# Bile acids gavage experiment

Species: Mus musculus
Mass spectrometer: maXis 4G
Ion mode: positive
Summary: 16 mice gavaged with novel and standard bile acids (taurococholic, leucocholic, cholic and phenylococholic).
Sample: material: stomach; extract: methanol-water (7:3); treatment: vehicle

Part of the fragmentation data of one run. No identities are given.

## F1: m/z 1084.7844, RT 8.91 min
Product m/z: 187.109; 597.480; 685.544; 722.474; 754.526; 780.438; 780.550; 781.559; 782.553; 1084.789
relative abundance: 9; 7; 11; 9; 12; 8; 100; 78; 18; 10

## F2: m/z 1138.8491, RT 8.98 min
Product m/z: 103.014; 146.985; 226.946; 366.278; 369.143; 721.489; 780.546; 781.558; 782.597; 796.556
relative abundance: 5; 5; 5; 6; 5; 15; 100; 42; 9; 5

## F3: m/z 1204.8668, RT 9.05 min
Product m/z: 721.488; 758.566; 780.548; 781.555; 782.499; 782.568; 810.626; 828.587; 829.424; 829.577
relative abundance: 4; 3; 100; 42; 4; 17; 4; 4; 4; 5

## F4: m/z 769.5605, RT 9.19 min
Product m/z: 87.047; 103.075; 133.091; 147.095; 184.072; 314.996; 425.262; 627.540; 758.569; 759.576
relative abundance: 9; 8; 11; 11; 100; 10; 10; 11; 24; 14

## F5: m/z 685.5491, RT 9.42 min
Product m/z: 105.074; 135.001; 139.106; 201.149; 267.120; 317.209; 318.211; 365.209; 405.150; 685.549
relative abundance: 7; 7; 6; 6; 7; 100; 18; 6; 6; 54

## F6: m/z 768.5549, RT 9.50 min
Product m/z: 133.088; 135.000; 146.981; 164.004; 184.074; 200.145; 219.156; 310.319; 391.174; 627.523
relative abundance: 11; 12; 9; 17; 100; 9; 9; 9; 8; 15

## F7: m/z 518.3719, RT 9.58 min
Product m/z: 111.081; 135.001; 249.068; 305.130; 306.136; 361.190; 362.188; 417.247; 418.257; 473.311
relative abundance: 6; 23; 7; 35; 7; 100; 19; 18; 12; 10

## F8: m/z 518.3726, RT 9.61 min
Product m/z: 135.004; 249.065; 305.129; 306.129; 361.189; 362.193; 363.187; 417.248; 418.256; 473.321
relative abundance: 11; 8; 30; 11; 100; 22; 5; 29; 14; 8

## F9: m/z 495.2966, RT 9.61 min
Product m/z: 109.099; 125.014; 135.000; 137.057; 158.973; 313.273; 318.791; 363.192; 379.168; 495.294
relative abundance: 12; 6; 10; 5; 7; 6; 6; 9; 7; 100

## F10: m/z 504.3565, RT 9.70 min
Product m/z: 123.080; 235.052; 236.061; 252.872; 291.113; 292.118; 347.176; 348.175; 375.166; 403.233
relative abundance: 5; 32; 13; 4; 68; 16; 100; 16; 4; 20

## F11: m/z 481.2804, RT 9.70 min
Product m/z: 89.061; 165.168; 235.092; 254.243; 261.116; 322.165; 335.168; 348.181; 349.181; 481.281
relative abundance: 3; 4; 4; 4; 4; 4; 4; 5; 11; 100

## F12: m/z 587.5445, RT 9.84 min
Product m/z: 123.042; 135.004; 136.006; 137.009; 200.954; 244.982; 315.000; 336.919; 421.211; 587.545
relative abundance: 8; 36; 6; 5; 7; 8; 7; 6; 6; 100

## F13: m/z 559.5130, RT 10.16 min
Product m/z: 135.002; 159.117; 180.078; 226.946; 237.113; 345.195; 417.379; 557.409; 557.458; 559.513
relative abundance: 11; 4; 3; 4; 3; 4; 4; 4; 4; 100

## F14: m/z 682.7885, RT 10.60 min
Product m/z: 116.083; 175.132; 193.080; 208.103; 317.165; 317.208; 346.927; 409.011; 410.213; 480.012
relative abundance: 30; 28; 31; 31; 36; 100; 33; 32; 30; 31

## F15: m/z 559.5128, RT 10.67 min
Product m/z: 123.077; 132.986; 135.000; 143.037; 149.021; 216.918; 226.949; 253.109; 309.155; 559.510
relative abundance: 5; 6; 6; 6; 5; 9; 10; 7; 6; 100

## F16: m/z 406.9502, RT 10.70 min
Product m/z: 134.018; 135.002; 177.086; 205.115; 209.076; 235.090; 237.109; 270.980; 349.114; 349.159
relative abundance: 7; 100; 7; 7; 16; 7; 19; 13; 7; 9

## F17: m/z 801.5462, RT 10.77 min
Product m/z: 237.118; 279.126; 296.109; 307.143; 315.008; 411.105; 521.305; 621.481; 799.614; 801.538
relative abundance: 10; 7; 7; 8; 8; 7; 24; 11; 7; 100

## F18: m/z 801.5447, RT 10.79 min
Product m/z: 135.005; 158.962; 193.079; 270.975; 337.272; 521.303; 522.304; 621.481; 745.464; 801.540
relative abundance: 4; 4; 6; 7; 5; 19; 12; 5; 5; 100

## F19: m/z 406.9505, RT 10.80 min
Product m/z: 132.980; 135.001; 137.099; 179.109; 194.049; 221.099; 349.145; 405.133; 405.194; 405.267
relative abundance: 10; 100; 7; 12; 8; 7; 7; 7; 8; 11

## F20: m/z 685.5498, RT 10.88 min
Product m/z: 205.125; 216.923; 224.103; 317.204; 317.731; 318.213; 319.214; 369.354; 409.179; 685.555
relative abundance: 4; 5; 4; 100; 4; 14; 8; 5; 4; 28

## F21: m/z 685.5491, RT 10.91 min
Product m/z: 99.119; 103.094; 132.988; 195.103; 253.147; 255.106; 311.296; 317.166; 317.207; 318.207
relative abundance: 4; 4; 6; 6; 5; 4; 4; 6; 100; 22

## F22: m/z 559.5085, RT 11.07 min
Product m/z: 135.004; 138.059; 147.082; 179.069; 184.974; 217.086; 219.028; 231.104; 265.101; 559.511
relative abundance: 11; 6; 6; 6; 5; 5; 6; 5; 5; 100

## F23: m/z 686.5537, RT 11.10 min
Product m/z: 134.024; 135.003; 218.930; 267.113; 317.206; 318.215; 319.212; 347.161; 683.431; 686.547
relative abundance: 5; 5; 5; 6; 100; 28; 7; 5; 5; 10

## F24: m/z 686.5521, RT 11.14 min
Product m/z: 135.006; 149.056; 173.020; 176.062; 226.950; 249.062; 317.209; 318.208; 355.034; 686.551
relative abundance: 10; 7; 8; 6; 9; 7; 100; 17; 7; 21

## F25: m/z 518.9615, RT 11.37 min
Product m/z: 123.041; 135.002; 175.029; 176.064; 179.069; 314.999; 315.184; 453.227; 517.372; 517.453
relative abundance: 14; 100; 13; 24; 10; 24; 13; 12; 25; 11

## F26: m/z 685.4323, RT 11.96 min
Product m/z: 177.018; 193.084; 251.130; 253.139; 310.169; 317.203; 319.223; 391.177; 496.281; 685.430
relative abundance: 3; 3; 4; 4; 4; 22; 8; 5; 3; 100

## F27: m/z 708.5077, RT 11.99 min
Product m/z: 495.264; 496.269; 551.324; 552.327; 553.346; 607.388; 608.394; 609.397; 663.447; 664.461
relative abundance: 44; 15; 100; 38; 9; 91; 40; 18; 66; 20

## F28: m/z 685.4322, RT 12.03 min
Product m/z: 317.207; 685.431
relative abundance: 1; 100

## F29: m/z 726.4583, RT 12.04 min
Product m/z: 685.431; 686.433; 687.437
relative abundance: 100; 45; 13

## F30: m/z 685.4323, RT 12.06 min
Product m/z: 317.204; 553.328; 685.432
relative abundance: 1; 1; 100
